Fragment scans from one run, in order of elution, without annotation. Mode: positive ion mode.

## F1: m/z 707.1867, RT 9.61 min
```
705.5078,50%
704.6755,48%
703.5378,46%
453.5197,51%
452.5063,100%
447.2347,46%
380.7646,48%
375.3275,53%
369.1911,47%
334.2348,45%
319.0807,49%
304.1602,47%
287.1298,51%
235.1240,55%
216.9259,79%
191.1093,50%
169.1120,47%
159.1006,48%
```

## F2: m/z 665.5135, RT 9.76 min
```
663.4570,27%
606.3978,22%
605.4019,47%
559.4974,34%
558.4792,50%
541.4756,37%
540.4738,91%
380.2516,20%
364.2029,25%
347.1540,21%
308.1483,92%
262.1389,27%
251.0944,45%
181.0799,23%
179.0714,20%
158.9638,20%
148.0130,100%
130.0047,22%
```

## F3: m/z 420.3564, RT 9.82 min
```
363.1539,31%
361.2202,32%
320.2723,38%
311.1732,39%
294.1495,29%
267.8072,34%
256.3120,29%
245.2247,33%
237.1024,32%
221.1969,29%
193.0745,29%
191.0975,30%
189.0915,33%
155.0668,29%
149.0201,30%
143.0770,35%
122.0577,100%
114.0938,35%
```

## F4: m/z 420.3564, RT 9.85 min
```
418.7938,85%
403.2833,80%
375.1038,85%
363.2720,78%
360.2625,80%
325.1101,100%
319.2300,80%
263.1347,76%
257.1447,80%
251.1243,75%
233.1171,80%
216.9272,83%
209.1149,73%
142.0624,73%
136.0474,76%
124.0484,78%
122.0613,88%
61.0228,78%
```

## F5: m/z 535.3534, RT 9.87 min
```
535.3498,74%
533.3523,80%
532.8332,39%
532.3195,36%
520.5372,46%
518.5638,58%
492.5493,100%
473.4425,44%
400.1833,36%
385.2786,36%
322.2487,42%
284.2921,48%
255.0773,40%
237.1181,39%
226.9469,36%
150.0984,35%
139.0741,48%
109.0953,39%
```

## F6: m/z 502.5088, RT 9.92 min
```
500.5213,60%
500.4389,100%
499.3309,61%
431.2958,52%
431.2503,51%
389.3404,49%
389.2344,51%
388.2847,50%
307.1488,50%
283.1435,50%
267.0847,60%
236.1380,53%
219.1032,51%
203.1852,58%
193.0836,86%
189.0888,51%
169.1506,57%
167.0629,50%
```

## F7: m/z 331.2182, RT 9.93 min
```
329.2147,89%
329.1953,80%
313.0967,93%
261.1140,66%
252.7652,77%
240.2603,70%
235.0932,61%
220.1119,61%
183.1103,80%
177.1245,82%
175.1092,100%
175.0670,84%
129.0544,77%
121.0627,68%
95.0869,75%
91.0568,20%
90.0379,75%
```

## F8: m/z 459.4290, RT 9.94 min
```
457.4002,100%
457.3380,28%
425.2695,33%
413.2598,27%
403.1986,30%
373.2709,27%
371.2352,47%
304.2290,31%
253.1417,28%
247.1013,27%
200.9612,31%
180.1115,27%
175.0774,27%
167.1039,27%
159.1179,27%
157.0808,30%
138.1398,29%
95.0888,32%
```

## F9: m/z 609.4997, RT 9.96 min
```
607.4611,17%
607.3953,12%
606.3881,15%
502.3107,28%
294.1364,14%
282.3151,11%
278.1318,11%
277.1241,35%
276.1229,100%
248.1307,12%
226.9479,11%
211.1400,10%
205.1430,13%
204.1379,69%
202.1247,15%
175.1345,10%
174.1251,14%
140.1731,9%
```

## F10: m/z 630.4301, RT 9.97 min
```
628.4934,100%
627.9060,26%
627.5085,68%
627.3492,34%
529.4222,39%
489.5044,26%
466.5387,36%
459.3017,25%
351.2235,28%
335.2247,39%
257.0671,26%
253.0708,30%
226.9496,66%
164.9192,28%
158.9548,25%
139.0185,25%
127.0880,33%
123.1013,24%
```

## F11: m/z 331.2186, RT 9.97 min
```
329.1884,73%
315.1567,86%
285.0690,65%
281.1676,12%
275.1594,51%
275.1264,76%
240.2541,67%
233.1077,78%
226.2098,73%
213.1082,71%
205.0420,100%
181.0397,39%
167.0706,73%
151.1536,71%
137.8546,96%
115.0834,86%
108.0790,43%
```

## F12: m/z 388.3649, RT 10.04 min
```
385.3028,76%
373.2561,80%
345.2143,98%
331.1961,81%
331.1347,83%
321.1677,81%
283.0971,76%
244.7705,76%
237.1611,78%
219.1007,78%
218.1296,93%
187.1401,81%
184.8844,85%
163.1098,78%
160.0813,76%
160.0083,76%
121.1002,78%
111.0794,100%
```

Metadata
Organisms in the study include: Acropora, Porites
Mass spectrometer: maXis
Preparation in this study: Tissue discs extracted in 70% methanol/30% water; Bruker maXis qTOF, water-acetonitrile gradient with 0.1% formic acid, 0.5 ml/min, positive mode data-dependent MS/MS.
Method: maXis qTOF positive mode
Extract: 70% methanol
Setting: Starbuck island
Transect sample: A
Material: coral or algae tissue disc
Project: Southern Line Islands Coral Interactions metabolome
